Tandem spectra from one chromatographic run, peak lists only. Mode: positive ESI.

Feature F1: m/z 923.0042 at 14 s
# m/e,abundance %
677.980,100
565.966,82
321.934,66
789.995,65
923.015,44
247.936,39
319.938,33
453.951,30
433.945,28
341.939,28
229.924,27
545.959,23
451.956,20
657.974,20
250.915,20
256.968,19
543.965,16
678.982,16
431.953,15
790.996,14
454.944,14
339.943,14

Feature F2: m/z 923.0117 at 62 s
# m/e,abundance %
923.013,100
677.979,94
789.990,92
565.960,35
790.995,29
321.929,24
453.945,22
563.959,20
678.961,19
342.922,19
433.939,17
543.962,17
320.925,14
319.933,14
451.952,14
675.963,14
545.954,12
566.977,12
250.917,11
299.926,10
657.974,9
454.940,8

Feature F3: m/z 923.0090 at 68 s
# m/e,abundance %
923.005,100
789.987,72
677.975,68
565.963,34
321.929,23
453.950,19
657.958,16
433.942,15
545.951,13
791.003,12
563.958,10
431.949,9
319.930,9
341.936,9
566.951,8
328.975,8
250.910,8
249.000,7
543.962,7
655.956,7
247.928,7
678.969,7

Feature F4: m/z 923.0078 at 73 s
# m/e,abundance %
923.009,100
789.991,96
677.977,71
565.962,24
321.928,21
453.952,19
790.989,17
543.956,11
342.921,11
319.935,10
433.936,10
545.957,9
339.939,8
657.967,8
678.967,8
808.010,8
250.912,7
341.943,6
809.016,6
675.972,6
451.956,6
566.950,5

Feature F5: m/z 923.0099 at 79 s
# m/e,abundance %
923.009,100
677.979,76
789.991,75
565.962,45
321.932,34
433.941,24
453.953,19
341.944,18
678.974,16
657.976,14
790.995,12
545.954,11
454.937,11
247.932,9
566.950,8
299.934,8
342.927,7
655.972,7
250.913,7
563.968,7
675.978,7
319.939,7

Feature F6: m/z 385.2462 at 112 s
# m/e,abundance %
215.140,100
155.080,33
284.193,25
127.081,23
216.146,18
285.183,15
272.161,14
169.136,10
279.927,9
319.092,9
123.111,9
279.096,9
372.304,9
169.073,8
254.881,8
319.673,8
184.138,8
202.110,8
268.841,8
283.068,8
323.097,8
371.996,8

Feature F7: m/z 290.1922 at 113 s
# m/e,abundance %
202.107,100
143.089,33
145.048,25
203.110,24
123.111,22
245.151,15
156.096,12
184.146,11
285.186,10
243.137,10
144.062,9
193.144,9
212.918,9
197.139,8
278.928,8
167.997,8
247.926,7
269.908,7
201.952,6
283.063,6

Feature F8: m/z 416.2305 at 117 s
# m/e,abundance %
155.078,100
216.122,64
202.107,42
416.228,41
127.084,24
145.049,19
123.113,18
159.061,14
217.123,11
116.068,9
204.110,9
318.869,9
263.134,9
296.133,8
320.141,8
365.098,8
306.690,7
136.043,7
314.837,7
120.075,7
158.012,7
274.156,7

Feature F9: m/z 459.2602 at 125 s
# m/e,abundance %
360.194,100
263.140,72
361.199,46
264.146,29
284.685,17
169.136,15
384.732,15
227.137,13
170.136,12
325.160,11
195.114,10
246.129,10
319.106,10
384.132,10
198.135,9
301.079,9
415.864,9
440.441,9
157.132,9
197.126,9
380.853,8
272.881,8

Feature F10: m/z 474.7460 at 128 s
# m/e,abundance %
425.215,100
376.691,82
229.155,65
377.197,48
217.135,41
230.157,38
383.208,38
202.102,34
425.711,26
360.188,24
428.179,24
285.188,23
263.138,22
325.732,22
347.161,21
216.121,21
393.799,20
330.825,20
384.732,20
249.088,19
359.210,19
376.219,19

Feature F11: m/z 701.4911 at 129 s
# m/e,abundance %
701.492,100
195.113,1
425.099,1
557.030,1
532.586,1
500.286,1
418.122,1
511.238,1
660.815,1
390.681,1
577.165,1
229.145,1
466.178,1
508.250,1
409.135,1
345.153,1
446.866,1

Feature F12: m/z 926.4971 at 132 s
# m/e,abundance %
923.016,100
922.010,85
789.987,45
678.992,23
565.968,23
677.989,17
321.934,15
924.023,14
790.981,12
456.275,12
433.937,10
432.945,10
249.919,9
583.324,9
545.943,9
247.941,9
588.268,8
343.187,7
411.941,7
681.873,7
250.912,7
566.945,6

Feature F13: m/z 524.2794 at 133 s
# m/e,abundance %
474.748,100
475.248,58
426.217,31
475.739,20
426.713,20
197.129,18
334.720,14
377.997,13
441.203,12
389.157,12
409.687,12
415.831,12
508.230,12
334.184,11
344.813,11
359.079,11
391.059,11
451.221,11
462.800,11
449.773,11
388.466,11
458.221,11

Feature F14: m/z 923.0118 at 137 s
# m/e,abundance %
923.010,100
789.983,70
677.971,66
565.963,28
453.947,21
321.929,20
543.955,14
250.904,12
545.958,12
431.944,11
678.976,11
566.961,11
563.966,10
454.934,10
790.999,10
247.935,9
229.925,9
330.964,9
411.934,9
339.940,8
341.938,8
248.915,8

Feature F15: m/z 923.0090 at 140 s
# m/e,abundance %
677.980,100
923.010,99
789.993,95
565.960,44
790.993,36
321.933,30
453.949,18
433.944,18
769.991,15
678.978,13
319.935,12
454.938,12
657.972,12
451.954,12
431.940,11
675.988,11
247.934,10
543.961,10
339.949,9
563.977,9
586.944,8
545.964,8

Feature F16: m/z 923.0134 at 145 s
# m/e,abundance %
923.007,100
677.978,85
789.987,81
565.969,45
321.933,37
319.935,24
453.953,24
790.987,22
411.945,20
545.968,19
431.954,15
433.934,15
543.964,13
657.961,13
451.958,13
566.953,13
342.932,12
563.968,12
339.948,11
341.939,10
678.971,10
675.984,9

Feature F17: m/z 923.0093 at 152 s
# m/e,abundance %
923.005,100
789.988,68
677.979,57
565.962,32
321.929,24
453.953,18
433.943,13
319.935,12
678.972,11
545.963,11
299.929,11
566.953,10
790.985,8
675.972,8
657.959,8
250.910,7
454.944,7
510.281,7
451.959,6
238.951,6
413.927,5
543.961,5

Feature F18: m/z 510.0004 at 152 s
# m/e,abundance %
504.267,100
508.257,80
474.260,77
446.854,56
505.262,52
410.848,46
485.274,46
388.881,39
407.181,35
285.178,34
507.264,34
375.658,33
399.436,30
404.035,30
437.849,30
476.244,30
379.242,29
391.841,29
418.148,29
456.256,29
458.339,28
487.263,27

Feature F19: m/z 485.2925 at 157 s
# m/e,abundance %
446.862,100
428.854,81
410.846,46
413.271,38
392.833,37
380.822,27
374.828,26
386.912,26
368.888,25
197.157,24
411.836,24
458.739,24
202.106,22
331.822,22
412.281,21
470.281,21
400.780,19
350.870,17
389.253,17
387.859,16
314.852,15

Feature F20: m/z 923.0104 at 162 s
# m/e,abundance %
789.990,100
923.017,99
677.975,69
565.965,48
433.944,28
319.935,27
453.943,26
321.929,26
563.961,19
678.971,18
341.935,15
566.970,15
454.931,14
545.958,13
657.967,13
339.939,10
250.912,10
320.927,10
543.966,10
791.002,10
451.962,9
655.962,9

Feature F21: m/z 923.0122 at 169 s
# m/e,abundance %
923.008,100
677.978,74
789.988,71
565.961,58
321.929,22
453.952,22
433.946,16
790.992,15
545.957,15
454.930,14
341.936,14
657.959,12
543.956,12
268.925,12
675.980,12
431.947,11
655.959,11
319.931,10
451.943,10
769.964,10
348.981,7
413.928,7

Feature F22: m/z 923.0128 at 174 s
# m/e,abundance %
677.975,100
923.008,95
789.990,82
565.964,40
545.956,27
250.911,26
566.957,22
341.933,20
321.935,19
678.969,17
790.980,15
453.953,15
675.969,15
454.934,14
657.966,13
433.941,12
319.926,10
299.929,9
361.936,9
679.960,9
340.922,8
431.943,8

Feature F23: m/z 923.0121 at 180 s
# m/e,abundance %
923.011,100
789.987,71
677.975,63
565.955,35
321.928,26
341.932,25
453.946,19
545.948,18
454.936,17
250.917,16
543.954,15
342.922,14
433.939,14
678.977,12
431.935,11
523.961,11
657.972,10
411.943,9
675.984,9
790.976,9
229.929,8
655.965,8

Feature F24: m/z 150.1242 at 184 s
# m/e,abundance %
150.126,100
135.103,39
134.094,10
136.101,9
120.079,6

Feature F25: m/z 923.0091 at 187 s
# m/e,abundance %
677.979,100
923.014,97
789.991,72
565.962,41
453.957,25
321.933,23
433.950,19
790.991,19
431.944,17
545.956,16
563.977,15
675.977,14
250.911,14
807.987,14
678.977,13
411.941,13
339.941,11
655.968,11
657.972,10
341.939,10
566.948,9
728.400,9

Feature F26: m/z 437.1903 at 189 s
# m/e,abundance %
437.196,100
435.173,15
303.124,11
378.865,11
360.859,5
314.861,5
133.064,5
342.873,4
334.815,4
368.888,4
405.173,3
202.112,3

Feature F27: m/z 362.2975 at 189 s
# m/e,abundance %
340.324,100
283.266,74
335.156,68
302.200,40
341.324,25
284.269,18
353.167,18
317.148,14
300.894,13
202.112,11
234.177,11
336.166,10
269.920,9
309.175,9
312.259,8
258.164,7
303.205,7
140.142,7
273.019,6
295.213,6
318.148,5
302.894,5

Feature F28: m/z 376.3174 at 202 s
# m/e,abundance %
311.295,100
368.351,92
302.196,38
369.357,26
312.300,20
326.263,10
184.165,8
234.179,8
123.114,7
202.110,7
284.176,7
328.318,5
258.167,4

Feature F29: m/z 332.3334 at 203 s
# m/e,abundance %
314.212,100
286.217,60
315.217,23
287.217,17
271.185,9
270.186,9
258.156,8
259.158,7
299.193,5
316.218,4

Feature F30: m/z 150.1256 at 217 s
# m/e,abundance %
150.127,100
135.102,75
134.093,17
136.107,7
120.079,3

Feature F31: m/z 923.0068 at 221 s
# m/e,abundance %
789.991,100
923.010,89
677.971,58
321.936,36
433.942,30
565.960,25
453.942,25
790.991,25
319.941,13
657.961,13
431.955,12
339.935,12
678.964,12
563.966,11
341.932,10
807.972,10
543.950,10
247.939,9
545.935,9
328.962,9
238.962,9
249.919,9

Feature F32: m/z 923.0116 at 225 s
# m/e,abundance %
923.014,100
677.983,89
789.989,85
565.966,41
321.932,36
454.937,27
433.942,23
566.963,17
250.912,17
657.965,16
675.987,15
411.942,14
340.929,14
453.962,14
339.948,13
360.930,12
545.959,12
655.974,10
299.927,10
357.427,10
678.994,9
790.992,9

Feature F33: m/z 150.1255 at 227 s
# m/e,abundance %
150.125,100
135.101,70
134.093,7
136.104,6

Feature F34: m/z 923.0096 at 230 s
# m/e,abundance %
789.991,100
677.981,93
923.017,74
565.959,59
453.950,58
321.929,48
433.943,25
678.970,22
545.955,19
657.960,18
319.930,17
250.923,16
341.941,16
566.944,16
675.973,15
790.990,15
236.967,13
259.942,13
342.915,13
431.959,12
330.969,11
769.619,11

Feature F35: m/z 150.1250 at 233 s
# m/e,abundance %
150.125,100
135.100,63
134.094,14
136.102,10
120.078,6

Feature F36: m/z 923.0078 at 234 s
# m/e,abundance %
677.981,100
923.010,87
789.992,84
565.968,42
453.957,32
321.935,26
545.964,21
454.954,20
433.946,18
657.967,15
451.944,14
791.008,14
319.938,13
678.995,13
431.945,12
563.955,12
655.976,12
254.976,11
329.980,11
566.966,11
250.918,10
675.956,10

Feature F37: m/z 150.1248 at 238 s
# m/e,abundance %
150.125,100
135.100,57
134.092,9
136.104,7
120.076,5

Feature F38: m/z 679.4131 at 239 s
# m/e,abundance %
679.421,100
677.419,20
150.130,9
219.186,4

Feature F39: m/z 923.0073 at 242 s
# m/e,abundance %
923.006,100
789.985,86
677.975,80
565.955,36
657.955,27
453.946,26
790.995,23
433.947,21
321.932,20
299.930,13
553.265,13
341.936,12
250.911,12
675.973,11
342.911,11
268.926,11
545.952,10
327.968,9
348.981,8
319.930,8
543.970,8
566.941,7

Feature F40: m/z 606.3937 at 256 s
# m/e,abundance %
606.396,100
385.299,7
603.311,5
531.102,5
439.840,5
386.297,5
570.714,5
603.446,5
604.378,4

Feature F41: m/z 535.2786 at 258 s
# m/e,abundance %
497.279,100
441.217,13
363.175,12
498.289,12
307.108,7
251.050,4

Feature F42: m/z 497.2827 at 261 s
# m/e,abundance %
497.290,100
441.217,17
442.219,4
385.154,1
494.258,1
337.093,1

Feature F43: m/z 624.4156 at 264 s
# m/e,abundance %
150.125,100
599.244,26
311.297,19
424.417,13
404.288,11
582.228,11
622.008,11
617.256,10
600.252,9
367.358,8
618.267,8
496.222,8
341.351,7
523.244,6

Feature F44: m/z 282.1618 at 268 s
# m/e,abundance %
282.164,100
226.100,72
163.110,12
227.104,9
180.081,6
123.074,6
211.128,5

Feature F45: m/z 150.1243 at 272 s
# m/e,abundance %
150.125,100
135.100,82
134.094,12
136.103,10

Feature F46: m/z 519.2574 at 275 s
# m/e,abundance %
479.274,100
519.262,86
480.276,34
517.361,10
414.208,8
516.266,7
516.773,6
516.432,5
481.281,4

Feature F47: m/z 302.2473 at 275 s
# m/e,abundance %
302.250,100
287.228,17
288.226,7
286.221,7

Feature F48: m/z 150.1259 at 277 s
# m/e,abundance %
150.125,100
135.102,60
134.093,13
136.104,7

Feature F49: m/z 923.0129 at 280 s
# m/e,abundance %
789.987,100
923.008,73
677.975,62
565.969,54
453.952,32
321.930,31
319.928,27
790.989,17
250.910,16
675.970,15
543.947,15
563.957,14
433.953,13
657.953,13
238.957,12
411.935,12
247.930,12
545.952,11
259.938,11
495.534,11
136.162,10
808.018,10

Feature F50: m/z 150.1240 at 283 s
# m/e,abundance %
150.126,100
135.102,62
134.092,7
136.106,4

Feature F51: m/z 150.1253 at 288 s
# m/e,abundance %
150.125,100
135.101,61
134.093,10
136.103,6
122.092,3

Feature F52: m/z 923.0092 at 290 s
# m/e,abundance %
677.984,100
923.019,84
789.992,78
329.245,32
433.940,26
565.969,26
341.930,24
790.999,21
451.960,18
321.935,18
319.941,17
678.980,17
431.960,14
453.941,13
655.979,13
563.972,13
240.037,12
543.959,12
566.968,12
329.972,12
339.948,12
657.966,11

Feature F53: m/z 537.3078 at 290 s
# m/e,abundance %
537.311,100
329.095,49
535.262,18
330.095,12
347.104,11
497.286,8
275.125,8
331.093,7
469.355,6
487.297,5
330.241,5
534.387,5
534.509,4
481.302,3

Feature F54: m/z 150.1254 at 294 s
# m/e,abundance %
150.126,100
135.102,63
134.093,11
136.102,8
120.077,3

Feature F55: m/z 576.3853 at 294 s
# m/e,abundance %
576.385,100
535.300,2
536.298,1
574.284,1
574.535,1
443.292,1
509.455,1
450.815,1
150.127,1
537.315,1
573.418,1

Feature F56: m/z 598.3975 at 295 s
# m/e,abundance %
598.398,100
596.601,23
595.364,12
554.432,12
596.377,10
122.155,8
437.368,8
556.401,7
555.414,6
340.358,5
338.058,5

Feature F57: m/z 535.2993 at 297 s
# m/e,abundance %
495.300,100
496.303,38
532.361,17
532.867,9
497.306,5
533.362,5

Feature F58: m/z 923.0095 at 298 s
# m/e,abundance %
789.992,100
923.011,86
553.344,82
677.978,79
565.969,62
554.335,38
453.956,30
321.933,29
393.293,27
218.150,26
341.954,21
495.291,20
790.987,19
319.939,18
339.930,17
678.972,16
342.920,16
431.943,15
535.444,14
551.320,14
675.984,14
532.329,14

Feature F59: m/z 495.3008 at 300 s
# m/e,abundance %
495.300,100
493.326,8
453.309,7
469.301,6
452.302,5
451.304,4
342.839,4
400.847,4
455.340,4
441.203,4
427.309,4
226.956,4
429.314,3
476.430,3
360.850,2
378.867,2
382.848,2

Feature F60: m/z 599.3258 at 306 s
# m/e,abundance %
599.328,100
596.600,2
395.163,2
557.492,2
596.382,1
320.205,1

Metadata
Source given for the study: Multiple
Instrument: micrOTOF-Q II
Preparation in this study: Ethyl acetate extracts of isolate cultures; LC-MS on micrOTOF-Q II.
Treatment: root exudate added
Strain: isolate 202
Extract: ethyl acetate
